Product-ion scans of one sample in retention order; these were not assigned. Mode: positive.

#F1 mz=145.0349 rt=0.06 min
122.0190	999
121.9660	178
84.9597	126
97.0075	46
104.0084	39
62.9293	18
145.0349	16
126.9551	16
55.9347	14
118.9668	14

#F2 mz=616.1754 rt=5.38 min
616.1760	999
557.1630	476
498.1490	188
558.1648	48
282.2905	32
598.2231	28
407.9342	25
262.9263	24
97.9543	22

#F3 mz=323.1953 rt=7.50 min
323.1956	999
301.1458	417
319.1561	220
281.1207	174
279.1047	87
299.1302	77
193.8821	57
283.1346	53
318.1580	48

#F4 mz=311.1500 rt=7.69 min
189.0053	999
185.0104	542
174.9897	512
203.0208	416
130.9999	303
143.0000	255
170.9951	251
199.0259	239
157.0155	183
181.0520	155

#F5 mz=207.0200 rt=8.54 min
115.9639	999
133.9744	247
184.0013	100
165.9905	83
116.9717	58
165.1132	50
166.0971	39
148.0867	18
156.9906	17
113.9634	16

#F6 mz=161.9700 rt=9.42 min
111.9686	999
121.0757	972
159.8564	813
52.0601	676

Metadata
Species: Mus musculus
Instrument: Q Exactive
Preparation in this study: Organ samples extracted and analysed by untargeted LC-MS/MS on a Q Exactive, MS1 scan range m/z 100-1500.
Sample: sex: female
Data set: ABX 3D Mouse Plates 22-28
Keywords: 3DMouse
